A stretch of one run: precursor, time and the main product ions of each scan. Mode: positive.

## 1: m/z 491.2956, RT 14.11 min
123.1141[8.2]
157.0907[9.2]
270.2097[9.3]
362.3032[32.5]
394.3081[8.5]
415.1997[7.6]
432.3650[21.1]
434.3756[7.7]
447.4533[9.9]
457.3224[16.0]
474.4913[100.0]
475.4083[53.7]
483.2307[8.2]
483.9873[7.9]

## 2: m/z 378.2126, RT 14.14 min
99.0655[72.2]
111.1264[32.5]
113.1098[37.1]
115.1122[36.1]
123.1558[39.4]
141.1018[18.7]
157.1348[46.1]
248.1271[28.8]
290.3161[15.4]
318.1855[13.8]
327.0942[13.8]
343.2512[30.5]
360.2547[95.5]
361.2635[100.0]

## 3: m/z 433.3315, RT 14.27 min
85.1075[54.6]
99.1072[21.7]
127.1208[89.9]
141.1145[93.6]
149.0528[10.9]
275.0997[100.0]
289.1730[75.8]
293.1938[46.9]
307.2394[33.5]
345.2242[10.9]
373.2898[12.5]
397.3130[7.9]
415.3157[63.9]
416.3256[57.5]

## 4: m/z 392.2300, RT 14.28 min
99.1355[24.1]
113.0329[38.3]
114.1532[20.1]
149.0305[100.0]
150.0606[59.2]
157.1737[11.8]
167.1222[12.5]
262.2106[14.3]
279.1795[68.1]
280.1392[84.8]
357.1608[23.1]
373.1692[10.8]
374.2527[55.2]
375.2589[55.3]

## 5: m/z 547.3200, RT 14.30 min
210.1220[95.0]
227.1458[28.0]
262.2578[9.6]
304.9952[7.7]
417.2143[21.1]
459.3542[13.7]
487.3203[17.6]
489.3116[15.9]
503.2225[12.9]
511.3991[8.6]
512.3785[10.1]
528.6646[25.5]
529.4493[86.8]
530.3996[100.0]

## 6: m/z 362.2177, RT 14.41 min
97.1015[17.1]
99.1304[22.9]
101.1164[5.7]
111.1387[5.3]
113.1167[11.7]
115.0772[10.8]
123.0822[9.0]
141.1465[5.7]
157.1650[13.0]
181.2007[7.8]
302.1651[7.9]
327.2114[10.4]
344.3098[31.4]
345.1976[100.0]

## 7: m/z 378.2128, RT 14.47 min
99.1118[52.3]
101.1092[28.2]
113.1423[44.4]
115.1438[34.6]
123.0801[20.7]
137.1793[11.1]
141.0426[36.2]
157.0669[40.8]
248.1645[25.0]
318.2384[35.4]
342.2711[20.0]
343.0313[15.8]
360.2917[100.0]
361.2384[63.9]

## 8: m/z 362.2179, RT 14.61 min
97.0489[17.7]
99.1309[19.2]
111.1364[7.0]
113.0014[17.8]
123.1201[9.4]
133.1499[8.4]
157.0775[12.2]
181.1320[7.5]
271.1597[6.9]
295.1476[6.7]
301.9720[9.5]
327.2338[11.1]
344.2246[39.4]
345.2666[100.0]

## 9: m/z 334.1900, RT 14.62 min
99.0707[14.9]
101.0724[24.5]
109.1365[10.1]
112.9533[15.9]
115.0732[21.2]
149.1549[10.8]
169.2120[13.6]
171.1725[28.6]
215.1380[10.9]
274.1603[11.0]
298.1482[9.0]
299.1685[20.1]
316.2417[62.7]
317.2532[100.0]

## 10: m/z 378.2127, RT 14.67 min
95.1281[21.8]
97.0813[29.8]
101.0742[26.1]
113.1116[45.3]
115.0739[37.6]
123.1404[28.0]
141.0568[26.9]
155.1381[17.2]
157.1323[43.3]
248.1762[27.3]
318.2291[19.2]
343.2160[16.6]
360.1879[100.0]
361.2221[71.0]

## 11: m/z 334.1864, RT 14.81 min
97.1115[22.2]
99.1136[32.9]
111.1504[12.8]
113.1324[24.3]
115.0965[26.0]
141.1503[15.1]
149.0457[18.6]
157.1003[21.4]
167.0726[13.8]
169.1187[31.8]
171.1613[19.5]
299.2432[13.5]
316.2645[98.6]
317.2605[100.0]

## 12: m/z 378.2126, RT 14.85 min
97.0667[54.7]
99.0848[53.8]
111.1225[26.5]
113.0729[50.1]
115.1202[51.3]
123.1458[38.7]
141.1268[20.0]
155.1557[22.1]
157.1177[26.4]
248.0646[41.0]
342.3218[19.4]
343.2306[28.8]
360.3100[100.0]
361.2552[69.9]

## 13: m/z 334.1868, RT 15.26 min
101.0794[26.1]
113.1397[21.7]
115.1425[15.2]
125.1374[9.9]
141.1276[10.2]
157.1732[10.3]
167.0712[22.0]
169.1509[14.6]
171.1533[28.0]
215.1850[11.6]
274.1773[16.8]
299.2127[17.8]
316.2427[63.4]
317.1927[100.0]

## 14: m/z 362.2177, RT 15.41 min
97.1318[19.2]
99.1380[14.9]
101.1319[9.9]
111.0657[6.8]
113.1097[14.6]
115.0734[8.7]
141.1397[5.9]
153.1147[7.0]
157.0800[13.0]
232.1843[7.8]
302.2824[9.9]
344.2849[31.5]
345.1950[85.9]
362.2231[100.0]

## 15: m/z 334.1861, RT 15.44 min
97.1178[19.1]
100.9926[39.7]
108.9244[14.0]
113.1089[28.3]
115.0879[38.7]
167.1019[20.6]
169.0533[44.5]
171.0128[28.8]
215.1149[20.8]
271.1686[16.5]
274.1230[14.6]
299.2726[20.1]
316.3038[77.4]
317.2161[100.0]

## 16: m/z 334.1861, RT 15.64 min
99.0586[27.2]
111.0919[18.7]
113.0354[26.2]
115.1303[22.6]
149.1551[16.6]
157.1494[30.8]
169.0404[26.9]
171.1580[34.2]
204.1960[19.6]
215.2064[26.8]
274.1539[18.5]
276.2199[13.7]
299.1100[17.9]
317.1810[100.0]

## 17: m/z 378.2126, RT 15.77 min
97.1183[41.6]
101.1125[23.9]
111.0839[33.1]
113.0959[30.6]
115.0962[50.4]
123.0804[34.5]
141.1857[17.8]
156.9726[41.1]
248.2379[38.4]
318.2065[32.2]
343.1865[26.5]
359.4318[15.0]
360.3677[100.0]
361.2162[73.0]

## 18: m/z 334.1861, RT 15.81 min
97.0538[30.3]
101.1348[35.6]
109.1400[16.7]
113.0636[22.3]
115.1071[16.8]
149.1054[15.1]
167.1378[15.4]
169.0982[32.8]
171.1302[38.3]
215.2404[18.4]
298.2498[15.4]
299.2078[19.6]
316.2411[50.2]
317.2522[100.0]

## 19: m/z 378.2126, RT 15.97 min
99.0506[65.1]
111.0310[44.3]
113.0845[35.1]
115.0465[39.7]
123.1580[33.2]
141.1721[19.8]
157.1788[34.8]
231.2244[11.3]
248.2310[23.2]
318.2601[25.0]
342.3400[11.8]
359.3378[15.0]
360.3260[100.0]
361.2492[78.2]

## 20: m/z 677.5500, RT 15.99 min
184.0736[100.0]
185.0773[27.7]
186.0779[12.5]

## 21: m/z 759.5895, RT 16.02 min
503.0562[29.2]
504.1812[42.4]
505.2316[28.1]
608.1269[29.7]
618.8969[46.5]
619.7755[46.4]
629.4618[42.3]
699.6064[46.6]
700.5797[100.0]
701.5428[39.8]
729.5588[28.5]
730.4830[38.9]
741.6586[86.4]
742.6561[64.9]

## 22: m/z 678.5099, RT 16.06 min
184.0384[100.0]
185.0243[16.4]
186.0288[4.7]
623.3953[4.5]
661.4963[16.3]

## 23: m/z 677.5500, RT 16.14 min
184.0395[100.0]
185.0588[31.5]
186.0673[12.9]
658.6759[2.6]
659.6285[12.7]

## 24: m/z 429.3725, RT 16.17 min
163.1222[19.2]
165.1008[100.0]
175.1299[7.2]
177.0868[4.7]
191.1019[4.6]
201.1211[4.5]
205.1158[20.2]
219.1331[9.7]
233.2181[4.6]
303.2141[3.8]
341.0066[4.0]
359.2628[3.8]
401.3500[20.0]
411.3642[28.7]

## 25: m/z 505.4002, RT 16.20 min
375.2992[6.5]
391.3524[4.2]
417.3970[4.7]
443.3499[3.3]
445.3338[9.3]
447.3664[6.7]
459.3298[5.9]
461.4567[7.5]
469.4051[4.9]
470.3921[6.5]
487.3416[39.0]
488.3424[17.0]
497.0123[4.4]
505.4063[100.0]

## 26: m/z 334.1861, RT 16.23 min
99.0977[16.9]
101.0753[38.4]
109.1121[19.5]
115.1276[22.3]
131.1489[14.3]
149.1376[19.8]
167.1562[15.5]
169.1431[22.9]
171.1700[30.9]
215.1813[26.5]
271.1187[15.2]
299.1971[28.8]
316.3298[80.4]
317.2093[100.0]

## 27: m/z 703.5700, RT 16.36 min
184.0680[100.0]
185.0273[26.1]
186.0512[8.3]
684.6273[6.9]
685.5905[10.5]

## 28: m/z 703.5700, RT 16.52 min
184.0124[100.0]
185.0399[27.7]
186.0432[11.0]
684.5883[3.4]
685.5783[12.3]

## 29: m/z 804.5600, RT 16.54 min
184.0473[100.0]
222.0370[4.4]
620.5837[2.3]
703.5515[5.7]
743.6629[3.4]
744.5423[19.5]
745.5261[6.7]
786.5219[2.7]
787.5718[2.5]

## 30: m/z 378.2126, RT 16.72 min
95.0811[16.9]
97.0790[39.7]
99.0690[51.1]
113.0844[37.5]
115.1035[28.0]
123.1441[32.2]
139.1060[14.6]
141.1313[33.2]
157.1985[29.6]
248.2153[19.7]
318.1803[32.1]
343.2664[18.0]
360.2055[100.0]
361.1770[73.6]

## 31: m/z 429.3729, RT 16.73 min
163.1299[20.6]
165.1082[100.0]
175.1175[6.4]
177.0836[4.4]
191.1120[6.5]
201.1427[4.5]
205.1303[19.8]
219.1407[10.8]
233.1417[4.7]
289.2017[4.4]
303.2238[4.3]
341.1377[4.2]
401.3696[21.3]
411.3654[31.8]

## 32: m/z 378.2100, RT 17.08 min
97.1136[42.6]
99.0575[45.3]
101.1165[21.9]
111.1231[31.1]
112.9874[30.5]
115.0693[41.5]
123.1172[16.6]
141.1413[17.8]
157.0707[37.1]
248.1316[28.2]
318.2718[28.7]
343.2514[22.0]
360.2058[100.0]
361.1724[83.6]

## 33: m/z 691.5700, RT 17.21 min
125.0000[2.8]
184.0736[100.0]
185.0772[26.4]
186.0779[11.1]

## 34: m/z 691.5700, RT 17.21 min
184.0515[100.0]
185.0401[29.1]
186.0560[9.8]
592.6109[2.0]
593.6776[2.2]
672.5686[4.2]
673.6047[11.3]

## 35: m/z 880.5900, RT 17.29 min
477.2961[6.5]
502.3452[6.5]
526.4135[6.8]
556.5835[100.0]
576.2498[12.2]
697.6107[5.9]
718.5308[10.3]
749.8322[8.2]
820.6257[30.9]
821.6548[65.5]
844.4587[16.6]
862.7282[19.6]
863.7382[11.3]
880.5984[64.9]

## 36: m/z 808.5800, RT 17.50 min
184.0271[100.0]
185.0646[18.2]
186.0814[2.8]

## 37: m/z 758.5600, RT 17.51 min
184.0743[100.0]
185.0329[25.1]
186.0374[8.3]
699.6306[2.1]

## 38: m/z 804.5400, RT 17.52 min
146.9821[32.5]
147.9855[2.2]
184.0737[11.4]
313.2748[2.4]
598.4925[12.3]
599.4956[5.0]
619.4708[17.0]
620.4741[100.0]
621.4773[41.5]
743.4625[3.3]
744.4667[40.8]
745.4712[20.5]
804.5439[10.5]

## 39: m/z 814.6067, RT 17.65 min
125.0005[5.4]
133.1008[5.3]
163.0146[4.2]
184.0736[100.0]
341.3051[9.1]
342.3098[10.4]
443.2557[5.9]
502.3290[60.4]
503.3334[20.3]
504.3431[15.1]
524.3101[13.8]
525.3189[6.5]
600.5074[4.5]
629.5493[12.0]

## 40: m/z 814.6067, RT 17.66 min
502.3978[12.5]
503.4072[5.2]
504.4017[4.6]
524.3694[3.2]
544.4978[2.7]
627.6723[6.6]
628.6655[10.9]
629.6592[65.0]
672.7534[5.6]
673.7145[24.4]
674.6814[8.2]
754.6067[3.9]
755.6558[5.3]
756.6747[100.0]

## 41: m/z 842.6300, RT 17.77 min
464.4015[6.4]
502.2448[4.5]
600.3430[11.5]
629.5956[8.1]
630.8342[7.7]
659.3204[5.5]
756.7258[12.1]
782.4898[9.1]
783.5463[28.5]
784.6078[38.4]
804.5854[100.0]
805.6653[28.5]
824.6873[8.6]
825.6456[8.9]

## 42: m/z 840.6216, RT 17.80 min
500.4188[3.6]
502.4459[5.5]
556.1873[6.3]
560.4695[6.1]
655.6882[12.8]
658.3938[3.2]
739.6412[3.0]
780.8012[5.3]
781.7117[15.2]
782.6369[100.0]
804.4529[3.5]
805.5664[3.1]
808.6165[4.3]
822.7414[5.1]

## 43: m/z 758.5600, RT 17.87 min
184.0488[100.0]
185.0444[24.5]
186.0201[6.9]

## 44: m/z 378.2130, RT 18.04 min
99.1257[50.1]
101.0884[15.4]
111.0619[26.9]
115.0568[33.1]
137.1227[13.4]
141.1176[23.2]
157.0301[27.3]
248.2368[41.0]
290.1906[16.0]
318.2435[16.8]
320.1220[15.9]
343.1151[17.8]
360.3324[100.0]
361.2257[78.1]

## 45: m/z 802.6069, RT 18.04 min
104.1071[5.2]
146.9821[22.1]
184.0736[100.0]
185.0774[8.3]
192.0036[15.2]
444.2191[38.5]
445.2224[10.5]
503.2925[9.3]
618.5241[19.5]
619.4644[36.0]
619.5306[34.1]
652.4402[6.8]
682.4464[13.6]
683.4520[8.8]

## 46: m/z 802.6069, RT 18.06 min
184.0099[9.0]
503.3451[3.2]
619.4438[9.0]
661.6916[3.9]
731.5286[5.3]
742.5150[34.5]
743.5016[100.0]
744.5693[72.5]
759.6506[3.2]
767.6123[3.2]
783.7868[3.6]
784.6600[7.4]
785.5460[6.4]
802.6038[56.8]

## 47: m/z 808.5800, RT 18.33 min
184.0478[100.0]
185.0362[17.4]
186.0500[2.4]

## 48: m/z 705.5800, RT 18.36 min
184.0734[100.0]
185.0770[26.2]
186.0777[10.6]

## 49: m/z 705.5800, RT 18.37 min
184.0872[100.0]
185.0445[26.6]
186.0818[9.1]
686.6064[5.1]
687.6015[11.2]

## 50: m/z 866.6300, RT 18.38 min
681.5527[2.0]
806.6442[3.3]
807.7363[11.3]
808.6376[100.0]
828.6373[17.4]
829.6708[3.4]
846.6923[2.1]
848.6674[8.3]

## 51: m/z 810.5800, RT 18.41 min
124.9999[4.9]
184.0736[100.0]
185.0772[28.8]
186.0779[20.4]
187.0813[3.0]

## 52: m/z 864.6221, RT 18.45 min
521.6286[2.8]
522.5806[2.4]
733.6656[13.9]
805.5838[3.0]
806.7061[100.0]
846.7055[12.9]

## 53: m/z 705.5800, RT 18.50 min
124.9998[3.1]
184.0736[100.0]
185.0773[25.7]
186.0780[10.3]

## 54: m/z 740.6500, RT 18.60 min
184.0343[100.0]
185.0600[25.7]
186.0562[8.1]
599.5892[4.6]
710.8132[6.0]
711.6885[2.2]
722.7248[13.9]

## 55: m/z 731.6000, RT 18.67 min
184.0601[100.0]
185.1656[27.1]
186.0916[7.5]
713.7430[16.1]

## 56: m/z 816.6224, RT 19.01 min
184.1001[5.4]
631.7572[13.9]
675.7720[11.8]
688.3418[3.2]
757.3602[5.2]
758.7809[100.0]
781.7051[2.3]

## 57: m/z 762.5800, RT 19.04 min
125.0000[4.7]
184.0736[100.0]
185.0772[41.1]
186.0779[44.5]
187.0814[10.9]

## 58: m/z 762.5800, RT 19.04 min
184.0453[100.0]
185.0610[51.7]
186.0459[55.9]
187.0398[11.4]
188.1006[2.3]

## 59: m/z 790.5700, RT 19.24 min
184.0346[100.0]
478.3564[3.0]
502.3564[3.9]
504.3586[2.7]
550.3419[12.0]
605.6011[12.8]
649.5507[18.7]
650.6909[3.7]
662.4270[5.2]
663.0638[2.5]

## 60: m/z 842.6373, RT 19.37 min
111.1050[4.5]
146.9818[36.8]
179.0152[3.6]
184.0739[41.1]
359.7163[4.0]
503.9799[4.2]
513.2388[6.2]
582.5925[4.5]
611.8141[3.6]
624.6684[3.9]
637.5219[19.5]
655.1836[6.4]
659.5023[100.0]
783.4924[11.5]

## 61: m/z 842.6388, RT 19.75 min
184.1028[20.8]
528.4758[2.7]
550.4278[5.8]
657.6531[5.2]
701.3059[2.8]
782.6357[13.1]
783.6395[76.1]
784.6985[100.0]
842.6304[24.0]

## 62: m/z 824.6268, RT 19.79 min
93.9405[3.6]
130.1207[3.5]
164.9542[6.3]
184.0736[100.0]
185.0774[12.3]
186.0762[4.3]
198.0890[23.3]
282.1079[3.6]
407.4107[4.1]
408.4398[4.3]
419.1838[4.4]
463.5662[3.9]
486.5065[4.3]
765.4611[9.0]

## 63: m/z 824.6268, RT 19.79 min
184.1219[6.4]
198.1849[2.2]
641.5707[3.1]
764.4971[7.9]
765.5673[100.0]
766.7101[27.3]
789.8137[3.0]
807.6691[2.7]

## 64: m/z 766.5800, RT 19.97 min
184.0459[32.5]
526.3463[3.1]
625.5308[100.0]
705.6570[3.9]
706.5297[37.0]
707.5026[19.9]

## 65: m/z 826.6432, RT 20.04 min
184.1636[24.2]
462.4418[7.5]
463.4518[6.7]
464.3633[12.8]
504.4116[6.4]
593.6246[6.3]
766.0070[10.2]
767.4346[92.3]
768.5971[63.6]
791.5544[11.4]
794.5690[8.5]
796.5767[6.8]
808.6885[17.7]
826.6535[100.0]

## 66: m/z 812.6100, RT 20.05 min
184.0591[100.0]
185.0663[19.3]
186.0529[2.5]
752.5859[16.3]
753.5817[10.6]
769.5256[4.0]

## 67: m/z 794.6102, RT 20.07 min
184.0813[97.6]
611.5196[12.6]
735.4991[100.0]
736.2662[2.4]

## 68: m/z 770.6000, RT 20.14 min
184.0864[100.0]
185.0719[22.3]
186.0776[6.2]

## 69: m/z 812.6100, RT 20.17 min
184.0647[100.0]
185.0438[17.2]
186.1034[2.4]

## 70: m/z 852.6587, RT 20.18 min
184.0854[9.5]
586.1755[8.4]
669.6865[14.6]
735.7349[20.4]
791.8296[9.0]
792.9080[36.1]
793.7260[96.9]
794.7885[100.0]
795.8071[9.0]
816.8393[9.9]
817.7111[11.2]
823.4382[14.7]
834.9280[23.1]
835.6490[10.6]

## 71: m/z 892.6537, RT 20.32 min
760.7299[4.2]
761.8043[25.5]
833.7856[6.5]
834.7449[100.0]
874.8912[3.6]
892.6479[11.7]

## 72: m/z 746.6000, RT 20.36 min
184.0150[100.0]
185.0509[21.3]
186.0409[8.5]
386.2592[3.3]
481.2728[2.2]
605.6257[11.2]
623.6795[5.8]
703.5225[59.4]

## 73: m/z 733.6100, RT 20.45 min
184.0576[100.0]
185.0807[28.8]
186.0748[10.7]
715.8026[16.5]

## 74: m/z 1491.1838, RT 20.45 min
731.6049[49.0]
745.6515[2.9]
760.6173[65.2]
774.6112[7.5]
943.6614[100.0]

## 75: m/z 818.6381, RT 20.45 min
184.0269[17.4]
677.6282[4.2]
690.6785[3.1]
759.5881[10.5]
760.6172[100.0]

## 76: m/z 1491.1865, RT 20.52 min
714.8322[2.0]
731.7061[21.6]
732.6920[44.5]
733.7044[23.0]
760.6953[38.3]
761.6929[61.1]
762.6794[31.6]
775.7562[5.7]
776.7373[4.8]
915.8567[2.9]
943.7678[46.0]
944.7711[100.0]
945.7257[55.2]

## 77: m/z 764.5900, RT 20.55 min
124.9996[3.2]
184.0735[100.0]
185.0773[43.0]
186.0779[44.1]
187.0813[10.7]
354.6959[2.0]

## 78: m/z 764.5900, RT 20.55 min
184.0757[100.0]
185.0365[65.5]
186.0888[55.1]
187.1414[17.6]
188.1924[4.0]
478.5347[5.7]
498.3580[2.6]
504.5652[2.3]
577.6536[4.2]
623.4997[3.0]
624.1357[6.1]
637.0825[16.7]
721.7455[2.4]
735.6501[8.8]

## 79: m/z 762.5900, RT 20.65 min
184.0449[100.0]
185.0476[31.2]
186.0324[10.2]

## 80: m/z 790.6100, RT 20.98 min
124.9998[3.7]
184.0736[100.0]
185.0772[42.8]
186.0779[41.7]
187.0812[9.0]

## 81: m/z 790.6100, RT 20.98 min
184.0690[100.0]
185.0688[38.0]
186.0530[35.9]
187.1228[6.6]

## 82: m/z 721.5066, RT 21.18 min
184.0735[100.0]
185.0772[16.6]
186.0777[5.5]
280.3002[11.6]
281.3028[2.5]

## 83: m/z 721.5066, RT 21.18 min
184.0355[100.0]
185.0656[15.7]
186.0764[5.9]
255.2513[3.5]
575.6535[5.4]
591.4139[4.2]
596.6365[3.4]
597.6301[13.4]
660.5891[3.2]
661.8650[4.8]
663.4615[7.4]
665.6790[2.7]
703.5324[8.6]
709.5729[2.6]

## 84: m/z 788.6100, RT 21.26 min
184.0702[100.0]
185.0510[19.7]
186.0317[4.4]

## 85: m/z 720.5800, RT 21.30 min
184.0476[100.0]
185.0537[20.3]
186.0475[8.8]
479.3505[5.2]
480.3446[2.6]
720.5825[11.4]

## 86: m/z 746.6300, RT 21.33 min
184.0490[100.0]
185.0613[13.2]
603.6286[4.0]
604.6339[9.5]
605.6160[54.3]
727.7503[3.5]
728.7034[9.8]

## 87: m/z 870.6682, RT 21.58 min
184.0933[2.5]
464.4913[3.6]
490.5476[7.6]
491.4471[2.6]
528.4530[2.6]
574.4556[2.3]
685.7316[3.2]
687.6418[3.2]
810.6240[2.9]
811.6974[41.5]
812.7709[100.0]
852.7266[4.8]

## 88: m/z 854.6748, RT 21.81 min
490.4606[19.5]
492.4482[40.5]
518.4472[12.4]
563.5879[13.2]
769.6864[12.4]
792.7586[13.5]
794.6332[48.5]
795.5566[100.0]
796.6305[76.9]
819.4054[21.5]
825.5153[13.7]
836.8057[64.3]
837.7298[46.3]
845.4221[10.5]

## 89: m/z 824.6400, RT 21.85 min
184.0322[100.0]
185.0466[24.2]
186.0558[7.4]
506.4141[5.0]
528.3116[3.3]
640.6800[3.0]
641.6168[5.5]
671.1276[3.0]
681.9274[13.7]
682.5866[5.7]
764.6237[13.1]
765.5887[35.8]
781.5724[4.0]
794.8730[4.2]

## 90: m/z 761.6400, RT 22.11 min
184.0254[100.0]
185.0604[26.3]
186.0467[9.8]
742.8924[2.4]
743.7543[17.7]

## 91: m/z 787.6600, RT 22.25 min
184.0495[100.0]
185.0723[21.8]
186.0653[6.7]
769.7733[17.0]

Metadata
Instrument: LTQ Velos ETD
Method: LC-MS/MS lipidomics positive mode
Run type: pooled QC
Title: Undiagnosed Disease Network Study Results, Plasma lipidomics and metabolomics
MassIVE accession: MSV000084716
